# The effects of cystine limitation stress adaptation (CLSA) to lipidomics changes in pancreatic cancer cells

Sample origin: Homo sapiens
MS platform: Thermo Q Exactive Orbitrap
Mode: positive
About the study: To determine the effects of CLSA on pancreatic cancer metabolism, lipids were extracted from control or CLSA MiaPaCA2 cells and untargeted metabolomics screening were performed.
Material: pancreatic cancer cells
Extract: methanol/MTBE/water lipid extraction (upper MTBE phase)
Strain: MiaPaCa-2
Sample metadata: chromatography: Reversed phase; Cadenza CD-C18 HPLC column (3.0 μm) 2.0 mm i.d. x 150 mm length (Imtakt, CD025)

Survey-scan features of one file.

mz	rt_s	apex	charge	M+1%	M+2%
393.2314	478	4.1e5	-	-	-
442.3164	478	3.8e5	-	-	-
472.3272	478	3.8e5	-	-	-
386.2900	480	7.4e5	-	-	-
522.3276	480	7.3e5	-	-	-
306.2275	480	5.2e5	-	-	-
291.1633	480	4.8e5	-	-	-
333.2103	480	3.3e5	-	-	-
144.1747	482	4.4e6	-	-	-
405.2452	482	3.6e6	-	-	-
370.2588	482	7.1e5	-	-	-
158.1540	482	3.4e5	-	-	-
284.3311	484	1.1e6	1	27	-
526.3770	484	4.3e5	-	-	-
195.1228	484	3.6e5	-	-	-
506.3329	487	1.1e6	-	-	-
454.2648	487	5.2e5	-	-	-
165.0911	487	4.9e5	-	-	-
478.3377	487	4.3e5	-	-	-
364.3421	487	4.1e5	-	-	-
197.1173	487	3.7e5	-	-	-
590.3536	487	3.5e5	-	-	-
313.2736	487	3.4e5	-	-	-
352.2328	487	3.3e5	-	-	-
283.1153	487	3.3e5	-	-	-
465.3770	489	5.0e5	-	-	-
327.1415	489	4.0e5	-	-	-
592.3691	489	3.8e5	-	-	-
580.3693	489	3.3e5	-	-	-
574.4866	489	3.3e5	-	-	-
353.2661	492	2.0e6	1	19	-
476.2858	492	8.4e5	-	-	-
473.3660	492	5.7e5	-	-	-
462.3423	492	4.2e5	-	-	-
341.1573	492	3.8e5	-	-	-
348.3108	494	3.4e6	1	19	-
363.2211	494	1.0e6	-	-	-
270.2790	494	6.0e5	-	-	-
506.2962	494	5.9e5	-	-	-
422.3264	494	4.9e5	-	-	-
295.1153	494	4.6e5	-	-	-
683.5435	494	4.6e5	-	-	-
436.3421	494	4.2e5	-	-	-
397.1834	494	3.9e5	-	-	-
445.3998	497	1.0e6	1	28	-
502.3377	497	7.0e5	-	-	-
339.1415	497	5.7e5	-	-	-
364.2568	497	5.7e5	-	-	-
413.1783	497	5.2e5	-	-	-
420.2228	497	5.1e5	-	-	-
408.3087	497	4.3e5	-	-	-
338.2172	497	4.1e5	-	-	-
270.2063	497	3.8e5	-	-	-
487.4471	499	2.3e6	1	30	-
332.2068	499	1.8e6	-	-	-
209.1537	499	6.0e5	-	-	-
566.3535	499	5.4e5	-	-	-
307.1946	499	4.7e5	-	-	-
311.1467	499	3.3e5	-	-	-
305.1789	499	3.3e5	-	-	-
228.1958	502	1.3e6	-	-	-
244.1907	502	1.0e6	-	-	-
358.2224	502	9.6e5	-	-	-
473.4313	502	7.5e5	1	37	-
459.4153	502	6.9e5	-	-	-
226.1801	502	6.8e5	-	-	-
332.1703	502	6.2e5	-	-	-
385.1834	502	4.0e5	-	-	-
229.1434	502	4.0e5	-	-	-
566.3172	502	4.0e5	-	-	-
402.3578	502	4.0e5	-	-	-
374.2538	503	3.0e6	-	-	-
357.2999	503	5.8e5	-	-	-
386.3264	503	5.6e5	-	-	-
320.2432	506	4.7e5	-	-	-
521.3518	506	4.6e5	-	-	-
460.2907	508	1.0e6	-	-	-
520.3119	508	5.7e5	-	-	-
458.4203	508	4.2e5	-	-	-
362.1809	508	3.9e5	-	-	-
317.2153	508	3.7e5	-	-	-
144.1747	510	3.7e6	-	-	-
482.3240	510	2.7e6	1	36	-
379.2816	510	8.2e5	-	-	-
433.2991	510	6.9e5	-	-	-
534.3277	510	6.4e5	-	-	-
516.3533	510	4.3e5	-	-	-
490.2649	510	3.6e5	-	-	-
294.1548	510	3.6e5	-	-	-
374.3265	512	4.6e6	1	26	-
314.3416	512	6.8e5	-	-	-
479.3047	512	3.6e5	-	-	-
174.1125	512	3.4e5	-	-	-
248.1857	514	3.5e5	-	-	-
308.2067	517	9.3e5	-	-	-
394.2072	517	4.1e5	-	-	-
388.3939	519	3.9e5	-	-	-
476.3584	520	3.4e5	-	-	-
358.2953	523	4.4e5	-	-	-
201.1122	523	4.3e5	-	-	-
381.2313	523	3.6e5	-	-	-
220.1180	525	4.0e5	-	-	-
213.1486	525	3.4e5	-	-	-
141.0910	528	4.6e5	-	-	-
538.3586	528	3.8e5	-	-	-
359.2622	528	3.5e5	-	-	-
463.3098	529	1.2e6	-	-	-
258.1700	529	4.3e5	-	-	-
184.9858	529	3.5e5	-	-	-
435.2785	531	6.9e5	-	-	-
289.2203	531	4.6e5	-	-	-
422.3262	531	3.7e5	-	-	-
458.2751	531	3.5e5	-	-	-
442.3893	535	3.8e5	-	-	-
163.1329	535	3.4e5	-	-	-
447.3148	537	8.9e5	-	-	-
438.2694	539	1.3e6	1	25	-
421.2631	539	8.5e5	-	-	-
182.9853	539	4.0e5	-	-	-
370.3681	539	3.9e5	-	-	-
384.3836	542	6.3e5	-	-	-
234.1699	542	4.2e5	-	-	-
326.3053	543	7.0e5	-	-	-
388.3058	543	5.0e5	-	-	-
406.3163	546	3.6e5	-	-	-
318.1548	547	3.9e5	-	-	-
465.3254	549	3.8e5	-	-	-
400.3422	551	4.1e5	-	-	-
508.3765	553	5.5e6	1	34	5
323.1894	553	6.8e5	-	-	-
376.2330	556	3.1e6	-	-	-
390.2487	556	2.5e6	-	-	-
316.2119	556	1.3e6	-	-	-
473.4314	556	8.6e5	-	-	-
403.2887	556	7.7e5	-	-	-
408.3090	556	3.3e5	-	-	-
487.4471	558	2.5e6	1	30	-
228.1959	558	1.3e6	-	-	-
445.3998	558	1.1e6	1	24	-
459.4155	558	7.2e5	1	34	-
145.1781	558	6.2e5	-	-	-
209.1537	558	4.5e5	-	-	-
182.1905	558	4.2e5	-	-	-
244.1907	560	1.1e6	-	-	-
386.3265	560	6.5e5	-	-	-
422.3116	560	4.3e5	-	-	-
434.3117	562	5.6e5	-	-	-
578.3897	562	3.9e5	-	-	-
402.3579	564	4.3e5	-	-	-
465.3769	564	4.0e5	-	-	-
243.1227	564	3.7e5	-	-	-
362.2901	564	3.6e5	-	-	-
423.2783	564	3.4e5	-	-	-
144.1747	566	5.0e6	-	-	-
446.3114	566	3.0e6	-	-	-
378.2486	566	2.1e6	-	-	-
428.3007	566	5.1e5	-	-	-
418.2800	567	5.5e6	-	-	-
330.2275	567	1.9e6	-	-	-
227.1278	567	7.4e5	-	-	-
365.2366	567	5.1e5	-	-	-
333.2465	567	4.4e5	-	-	-
305.2153	567	3.5e5	-	-	-
360.2016	570	8.7e5	-	-	-
342.2275	570	8.3e5	-	-	-
434.2387	570	7.5e5	-	-	-
477.3255	570	5.2e5	-	-	-
231.1227	570	3.5e5	-	-	-
264.1805	572	5.0e5	-	-	-
347.2621	572	5.0e5	-	-	-
170.0893	572	3.5e5	-	-	-
164.1434	572	3.3e5	-	-	-
288.1442	572	3.3e5	-	-	-
907.3489	577	5.1e5	-	-	-
209.1173	577	3.4e5	-	-	-
944.4418	579	1.0e6	-	-	-
886.3684	579	6.5e5	-	-	-
372.3472	579	4.7e5	-	-	-
958.4567	581	6.7e5	1	68	-
286.1649	581	5.7e5	-	-	-
272.2584	581	3.5e5	-	-	-
986.4885	583	2.4e6	1	64	32
972.4730	583	8.4e5	1	62	-
902.8968	583	4.6e5	-	-	-
885.3653	585	1.3e6	-	-	-
314.1962	585	6.6e5	-	-	-
945.4441	585	6.2e5	-	-	-
199.1806	585	3.4e5	-	-	-
144.1747	588	4.9e6	-	-	-
298.3104	590	7.4e5	-	-	-
362.3263	590	4.0e5	-	-	-
486.3429	590	3.7e5	-	-	-
510.3922	592	2.1e6	1	28	-
488.2857	592	3.6e5	-	-	-
490.3893	596	4.5e5	-	-	-
376.2694	598	2.2e6	-	-	-
466.3291	598	2.1e6	1	25	-
167.0129	598	5.1e5	-	-	-
424.2906	598	3.3e5	-	-	-
389.2725	600	6.1e5	-	-	-
486.3063	600	3.3e5	-	-	-
144.1747	602	5.2e6	-	-	-
332.2431	602	2.0e6	-	-	-
450.2337	602	5.0e5	-	-	-
182.9852	602	3.9e5	-	-	-
226.2166	604	5.9e5	-	-	-
342.2639	604	5.3e5	-	-	-
180.1383	604	4.3e5	-	-	-
272.2220	610	7.3e5	-	-	-
464.2492	610	4.8e5	-	-	-
522.2911	610	4.0e5	-	-	-
578.3533	610	3.7e5	-	-	-
516.3168	610	3.6e5	-	-	-
644.5031	610	3.4e5	-	-	-
419.2835	612	1.5e6	-	-	-
405.2680	612	9.4e5	-	-	-
518.3328	612	8.4e5	-	-	-
473.3659	612	6.1e5	-	-	-
377.2720	612	5.6e5	-	-	-
543.3828	612	4.5e5	-	-	-
394.2799	612	4.0e5	-	-	-
430.2436	612	3.8e5	-	-	-
338.2172	612	3.7e5	-	-	-
504.3534	617	8.7e5	-	-	-
288.2534	617	4.0e5	-	-	-
276.2170	619	7.9e5	-	-	-
488.3221	619	7.4e5	-	-	-
462.2702	619	7.0e5	-	-	-
213.1122	619	5.9e5	-	-	-
290.2326	619	5.8e5	-	-	-
474.2699	619	4.9e5	-	-	-
227.2482	619	4.1e5	-	-	-
518.3691	619	4.0e5	-	-	-
371.3996	622	5.5e6	1	24	-
406.2801	622	4.6e6	1	25	-
402.2851	622	2.9e6	-	-	-
343.3682	622	2.4e6	1	31	-
357.3838	622	2.2e6	1	24	-
422.2752	622	1.3e6	-	-	-
386.2537	622	1.3e6	-	-	-
468.3451	622	1.2e6	-	-	-
460.3270	622	1.1e6	-	-	-
372.2381	622	8.7e5	-	-	-
446.2752	622	8.4e5	-	-	-
449.2942	622	7.2e5	-	-	-
181.1224	622	5.3e5	-	-	-
216.1959	622	5.0e5	-	-	-
388.3420	622	4.9e5	-	-	-
340.2481	622	3.8e5	-	-	-
144.1747	624	5.4e6	-	-	-
404.2644	624	3.4e6	-	-	-
390.2850	624	2.9e6	-	-	-
346.2588	624	2.3e6	-	-	-
288.2169	624	2.2e6	-	-	-
302.2326	624	1.4e6	1	24	-
372.2745	624	1.3e6	1	25	-
274.2012	624	1.2e6	-	-	-
356.2431	624	1.2e6	-	-	-
402.2487	624	1.0e6	-	-	-
416.2643	624	9.3e5	-	-	-
490.3379	624	8.5e5	-	-	-
230.2115	624	6.7e5	-	-	-
300.2170	624	6.7e5	-	-	-
422.3117	624	5.3e5	-	-	-
344.2796	624	4.2e5	-	-	-
401.2732	624	4.1e5	-	-	-
242.2842	624	3.5e5	-	-	-
153.0911	626	7.3e5	-	-	-
181.1699	626	3.9e5	-	-	-
406.2433	629	1.1e6	-	-	-
186.1126	629	4.1e5	-	-	-
292.2118	629	3.7e5	-	-	-
328.3210	630	1.0e6	-	-	-
424.2550	630	1.0e6	-	-	-
508.3492	630	7.2e5	1	41	-
378.3002	630	4.1e5	-	-	-
358.2588	632	1.6e6	1	18	-
494.3332	632	7.2e5	-	-	-
167.1543	632	6.2e5	-	-	-
194.1541	632	5.2e5	-	-	-
173.2094	632	5.1e5	-	-	-
264.1442	632	4.7e5	-	-	-
393.2314	632	4.5e5	-	-	-
171.1573	632	4.0e5	-	-	-
462.3063	634	4.1e6	-	-	-
411.4310	634	3.7e6	1	29	-
397.4153	634	2.0e6	1	37	-
369.3838	634	1.0e6	-	-	-
383.3997	634	7.6e5	-	-	-
277.1797	634	6.1e5	-	-	-
466.3015	634	5.8e5	-	-	-
155.1067	634	5.3e5	-	-	-
318.2640	634	4.9e5	-	-	-
236.1492	634	3.8e5	-	-	-
560.3795	634	3.3e5	-	-	-
480.3173	637	8.4e5	-	-	-
536.3434	640	1.5e6	-	-	-
478.3014	640	1.5e6	-	-	-
464.2858	640	1.1e6	-	-	-
568.3326	640	5.9e5	-	-	-
552.3377	640	5.6e5	-	-	-
372.3475	640	5.4e5	-	-	-
419.3158	640	5.3e5	-	-	-
478.3377	640	5.2e5	-	-	-
564.3382	640	4.8e5	-	-	-
420.2228	640	4.6e5	-	-	-
608.3642	640	4.0e5	-	-	-
426.2333	640	3.9e5	-	-	-
522.2912	640	3.7e5	-	-	-
548.3070	640	3.6e5	-	-	-
424.2908	640	3.5e5	-	-	-
392.2280	643	2.1e6	-	-	-
452.2493	643	1.7e6	1	22	-
380.2280	643	1.6e6	-	-	-
450.2700	643	1.2e6	-	-	-
413.1785	643	1.2e6	-	-	-
269.0996	643	9.8e5	-	-	-
369.1521	643	9.7e5	-	-	-
352.1966	643	9.0e5	-	-	-
320.1703	643	8.7e5	-	-	-
397.1836	643	8.5e5	-	-	-
283.1154	643	8.5e5	-	-	-
292.1754	643	8.3e5	-	-	-
297.1310	643	8.1e5	-	-	-
410.2386	643	7.3e5	-	-	-
396.2230	643	7.3e5	-	-	-
448.2544	643	7.3e5	-	-	-
380.2644	643	6.2e5	-	-	-
482.2599	643	6.2e5	-	-	-
324.2018	643	5.8e5	-	-	-
375.2124	643	5.7e5	-	-	-
471.2203	643	5.7e5	-	-	-
371.1678	643	5.7e5	-	-	-
526.2861	643	5.5e5	-	-	-
510.2913	643	5.5e5	-	-	-
353.1572	643	5.5e5	-	-	-
401.1785	643	5.2e5	-	-	-
182.9853	643	5.0e5	-	-	-
454.2651	643	5.0e5	-	-	-
239.0891	643	4.7e5	-	-	-
520.3120	643	4.6e5	-	-	-
327.1414	643	4.2e5	-	-	-
550.3226	643	4.1e5	-	-	-
433.2543	643	4.1e5	-	-	-
606.3846	643	3.8e5	-	-	-
490.2646	643	3.8e5	-	-	-
546.3638	643	3.8e5	-	-	-
366.2124	643	3.7e5	-	-	-
399.1993	643	3.5e5	-	-	-
178.1592	643	3.4e5	-	-	-
540.3018	643	3.4e5	-	-	-
319.1863	643	3.4e5	-	-	-
468.4414	647	2.9e6	-	-	-
408.2229	647	2.2e6	1	19	-
348.2017	647	1.5e6	-	-	-
339.1415	647	1.2e6	-	-	-
295.1153	647	9.9e5	-	-	-
357.1520	647	9.0e5	-	-	-
466.2649	647	8.5e5	-	-	-
341.1569	647	8.4e5	-	-	-
311.1101	647	8.2e5	-	-	-
394.2438	647	7.6e5	-	-	-
518.4055	647	7.2e5	-	-	-
350.1809	647	7.0e5	-	-	-
355.1364	647	7.0e5	-	-	-
422.2386	647	6.6e5	-	-	-
383.1676	647	6.3e5	-	-	-
280.1755	647	6.1e5	-	-	-
406.2073	647	5.5e5	-	-	-
431.1893	647	5.4e5	-	-	-
338.1809	647	5.1e5	-	-	-
441.2097	647	5.1e5	-	-	-
385.1834	647	5.1e5	-	-	-
478.2650	647	4.7e5	-	-	-
443.1891	647	4.6e5	-	-	-
308.1705	647	4.5e5	-	-	-
294.1548	647	4.5e5	-	-	-
459.2203	647	4.3e5	-	-	-
508.2752	647	4.1e5	-	-	-
580.3335	647	3.7e5	-	-	-
199.2170	647	3.7e5	-	-	-
343.1733	647	3.4e5	-	-	-
401.3416	650	1.8e6	-	-	-
492.3170	650	1.8e6	1	29	-
494.2964	650	1.0e6	1	35	-
492.2806	650	7.3e5	-	-	-
586.3896	650	7.0e5	-	-	-
457.2049	650	6.7e5	-	-	-
566.3535	650	6.4e5	-	-	-
306.1547	650	6.0e5	-	-	-
524.3068	650	5.9e5	-	-	-
592.3692	650	5.7e5	-	-	-
562.3588	650	5.4e5	-	-	-
487.2152	650	5.1e5	-	-	-
480.2805	650	4.2e5	-	-	-
496.3117	650	3.9e5	-	-	-
321.2102	650	3.6e5	-	-	-
494.2601	650	3.3e5	-	-	-
269.1381	650	3.3e5	-	-	-
434.2750	652	2.6e6	-	-	-
